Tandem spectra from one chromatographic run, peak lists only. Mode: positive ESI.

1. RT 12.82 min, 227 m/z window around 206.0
100.116 (100.0)
55.055 (23.4)
95.054 (21.0)
98.988 (17.3)
91.060 (15.4)
57.070 (13.8)
83.093 (11.4)
107.050 (11.1)
79.059 (10.2)
137.060 (9.8)
165.055 (9.0)
81.077 (8.8)
67.054 (8.5)
65.039 (8.4)
59.061 (7.4)
95.090 (7.3)
53.039 (7.1)
69.070 (6.8)
107.087 (6.3)
101.118 (6.2)
105.071 (6.1)
93.074 (6.1)
105.035 (5.9)
51.023 (5.7)
77.041 (5.6)
193.123 (5.6)
78.999 (4.8)
121.101 (4.8)
115.054 (4.7)
58.065 (4.6)
119.086 (4.5)
59.049 (4.4)
105.046 (4.3)
109.101 (4.3)
128.062 (3.9)
71.049 (3.7)

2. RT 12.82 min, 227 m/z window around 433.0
55.055 (100.0)
100.116 (84.5)
98.988 (53.4)
83.093 (26.7)
210.149 (22.1)
182.154 (18.7)
111.044 (12.8)
82.073 (12.5)
100.079 (11.8)
227.176 (11.4)
83.057 (10.9)
343.307 (10.1)
91.060 (6.3)
67.054 (6.2)
101.118 (5.7)
81.077 (5.4)
98.100 (5.4)
213.178 (5.3)
57.070 (5.2)
59.061 (5.1)
110.060 (5.1)
242.175 (5.0)
209.165 (4.7)
228.160 (4.4)
369.239 (4.4)
56.058 (4.3)
79.059 (4.1)
337.212 (4.0)
69.070 (3.6)
163.644 (3.6)
128.071 (3.5)
174.992 (3.4)
423.247 (3.3)
126.091 (3.2)
336.229 (3.1)
211.153 (3.1)

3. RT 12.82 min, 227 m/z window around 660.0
100.116 (100.0)
182.154 (49.8)
210.149 (34.2)
209.165 (20.8)
83.093 (15.8)
128.071 (12.5)
111.044 (12.2)
55.055 (11.2)
139.087 (7.5)
101.118 (6.5)
226.191 (6.0)
183.158 (6.0)
140.071 (6.0)
100.079 (5.9)
110.060 (4.4)
211.153 (4.3)
127.087 (3.3)
112.076 (3.1)
82.073 (2.6)
126.091 (2.5)
192.138 (2.4)
128.954 (2.4)
227.176 (2.4)
98.100 (2.1)
117.139 (2.0)
59.049 (1.8)
70.065 (1.8)
627.433 (1.8)
81.077 (1.8)
69.070 (1.6)
619.480 (1.6)
85.072 (1.6)
97.068 (1.6)
166.159 (1.6)
83.057 (1.5)
59.061 (1.4)

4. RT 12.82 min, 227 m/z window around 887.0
128.954 (100.0)
164.921 (63.7)
112.896 (57.8)
210.149 (52.1)
89.066 (41.6)
96.925 (41.1)
824.392 (37.3)
209.165 (34.4)
87.050 (34.0)
80.955 (28.7)
100.116 (28.2)
144.928 (27.6)
155.071 (27.2)
147.003 (24.2)
95.090 (23.8)
114.893 (21.8)
81.077 (21.6)
202.217 (19.4)
101.062 (19.3)
97.068 (19.1)
123.081 (18.1)
107.087 (17.6)
180.895 (17.1)
679.513 (16.6)
829.348 (16.6)
93.074 (16.0)
121.101 (15.9)
109.101 (15.9)
91.060 (15.6)
825.395 (14.0)
98.923 (13.9)
111.044 (13.8)
99.048 (13.6)
103.016 (13.6)
162.977 (13.4)
149.071 (12.7)

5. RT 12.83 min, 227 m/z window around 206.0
100.116 (100.0)
55.055 (23.9)
95.054 (18.7)
98.988 (17.7)
91.059 (14.9)
57.070 (11.7)
83.093 (11.3)
79.059 (9.8)
81.077 (9.7)
107.050 (9.3)
67.054 (8.4)
95.090 (8.4)
137.060 (8.3)
53.039 (8.3)
65.039 (7.8)
69.070 (7.1)
59.061 (6.8)
165.055 (6.7)
101.118 (6.5)
105.071 (6.3)
93.074 (6.2)
105.035 (6.2)
51.023 (5.9)
77.041 (5.6)
115.054 (5.5)
121.101 (5.5)
58.065 (5.0)
109.101 (4.8)
107.087 (4.8)
105.046 (4.7)
59.049 (4.4)
128.062 (4.3)
119.086 (4.3)
78.999 (4.3)
133.101 (3.6)
174.128 (3.5)

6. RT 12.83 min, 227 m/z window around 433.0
55.055 (100.0)
100.116 (85.3)
98.988 (48.7)
83.093 (27.4)
210.149 (22.7)
182.154 (17.9)
111.044 (14.5)
82.073 (13.5)
227.176 (11.9)
83.057 (11.2)
343.307 (11.2)
100.079 (10.8)
67.054 (7.0)
91.060 (6.6)
213.178 (6.4)
81.077 (6.0)
57.070 (5.6)
101.118 (5.5)
110.060 (5.3)
98.100 (5.0)
242.175 (4.9)
59.061 (4.7)
337.212 (4.6)
209.165 (4.6)
56.058 (4.4)
369.239 (4.2)
79.059 (4.0)
228.160 (3.8)
105.071 (3.8)
409.231 (3.7)
174.992 (3.4)
423.247 (3.4)
112.076 (3.4)
128.071 (3.3)
126.092 (3.3)
211.152 (3.0)

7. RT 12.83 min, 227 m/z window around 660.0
100.116 (100.0)
182.154 (49.6)
210.149 (33.8)
209.165 (21.1)
83.093 (14.7)
128.071 (12.3)
111.044 (11.7)
55.055 (10.9)
139.087 (7.4)
101.118 (6.3)
183.158 (6.3)
226.191 (6.1)
140.071 (5.9)
100.079 (5.9)
211.153 (4.2)
110.060 (3.8)
127.087 (3.4)
112.076 (3.2)
126.091 (3.0)
128.953 (2.6)
117.139 (2.4)
227.176 (2.3)
82.073 (2.3)
192.138 (2.1)
81.077 (2.1)
627.433 (2.0)
59.049 (1.9)
98.100 (1.8)
166.159 (1.7)
70.065 (1.7)
85.072 (1.7)
83.057 (1.6)
619.480 (1.6)
164.144 (1.5)
69.070 (1.4)
67.054 (1.3)

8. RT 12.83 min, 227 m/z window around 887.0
128.954 (100.0)
164.921 (62.0)
112.896 (57.9)
210.149 (51.3)
89.066 (40.2)
96.925 (39.9)
87.050 (34.1)
824.393 (33.6)
209.165 (32.0)
100.116 (28.2)
144.928 (26.4)
155.070 (25.1)
95.090 (25.0)
147.003 (24.5)
80.955 (23.9)
114.893 (21.2)
202.217 (20.9)
81.077 (20.9)
101.062 (19.9)
679.512 (17.5)
121.101 (17.2)
97.068 (17.2)
180.895 (16.7)
123.081 (16.0)
93.074 (15.6)
99.048 (15.4)
149.071 (15.0)
103.016 (14.1)
825.395 (13.3)
111.044 (13.3)
91.060 (13.2)
829.347 (13.2)
105.071 (13.1)
111.081 (13.1)
98.922 (12.9)
109.101 (12.9)

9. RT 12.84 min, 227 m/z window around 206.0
100.116 (100.0)
55.055 (21.0)
95.054 (16.5)
98.988 (16.2)
91.059 (14.1)
83.093 (11.3)
107.050 (8.9)
57.070 (8.9)
81.077 (8.7)
95.090 (8.4)
79.059 (7.9)
65.039 (7.7)
67.054 (7.7)
69.070 (7.6)
53.039 (6.6)
59.061 (6.3)
101.118 (6.3)
105.071 (6.1)
77.041 (5.9)
137.060 (5.6)
121.101 (5.3)
109.101 (5.2)
165.055 (5.1)
93.074 (5.0)
51.023 (4.9)
107.087 (4.9)
105.035 (4.8)
115.054 (4.7)
58.065 (4.6)
119.086 (4.6)
174.128 (4.3)
78.999 (4.1)
133.101 (3.9)
105.046 (3.6)
128.062 (3.6)
59.049 (3.5)

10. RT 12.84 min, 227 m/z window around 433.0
55.055 (100.0)
100.116 (90.8)
98.988 (54.4)
83.093 (29.2)
210.149 (28.0)
182.154 (19.8)
111.044 (15.4)
100.079 (12.7)
82.073 (11.9)
227.175 (11.2)
83.057 (10.9)
343.307 (10.8)
213.178 (8.5)
91.060 (7.2)
81.077 (6.6)
59.061 (6.2)
242.175 (5.9)
57.070 (5.8)
119.086 (5.8)
67.054 (5.7)
337.212 (5.5)
369.238 (5.5)
110.060 (5.2)
101.118 (5.2)
209.165 (4.8)
98.100 (4.8)
228.160 (4.7)
56.058 (4.4)
163.644 (4.4)
79.059 (4.4)
409.231 (4.3)
174.992 (4.2)
423.247 (4.1)
69.070 (3.9)
128.071 (3.9)
211.153 (3.6)

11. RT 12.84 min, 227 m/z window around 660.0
100.116 (100.0)
182.154 (50.0)
210.149 (33.0)
209.165 (20.5)
83.093 (14.7)
128.071 (12.8)
111.044 (12.7)
55.055 (11.1)
139.087 (7.7)
101.118 (6.8)
226.191 (6.2)
183.158 (5.9)
140.071 (5.7)
100.079 (5.6)
211.152 (4.1)
110.060 (4.1)
127.087 (3.2)
112.076 (3.0)
82.073 (2.7)
126.091 (2.6)
227.176 (2.5)
128.954 (2.2)
98.100 (2.2)
59.049 (2.1)
627.433 (2.0)
117.139 (2.0)
192.138 (1.9)
81.077 (1.8)
70.065 (1.8)
85.072 (1.8)
97.068 (1.7)
326.280 (1.7)
613.417 (1.6)
166.159 (1.6)
619.480 (1.6)
95.090 (1.5)

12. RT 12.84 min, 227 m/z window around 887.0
128.954 (100.0)
164.921 (63.7)
210.149 (50.3)
112.896 (50.2)
96.925 (37.5)
89.066 (36.6)
209.165 (32.7)
87.050 (27.9)
144.928 (26.0)
100.116 (24.3)
80.955 (24.2)
202.217 (23.1)
114.893 (22.0)
95.090 (21.5)
81.077 (21.4)
147.003 (21.1)
824.391 (18.2)
155.070 (18.0)
101.062 (17.2)
123.081 (15.9)
97.068 (15.7)
109.101 (15.5)
99.048 (15.4)
107.087 (15.2)
180.895 (14.9)
121.101 (14.2)
91.060 (13.6)
149.071 (13.4)
93.074 (13.4)
162.977 (13.1)
103.016 (12.6)
679.513 (12.5)
98.922 (12.4)
119.086 (12.4)
111.044 (11.8)
109.065 (11.2)

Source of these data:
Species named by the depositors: Air samples (PM2.5)
Mass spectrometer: Q Exactive HF-X
Preparation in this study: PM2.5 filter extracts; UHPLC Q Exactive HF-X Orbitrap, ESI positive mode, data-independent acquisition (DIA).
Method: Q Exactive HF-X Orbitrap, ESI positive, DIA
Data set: MCOH LC-Orbitrap HRMS ESI+ POC Dataset
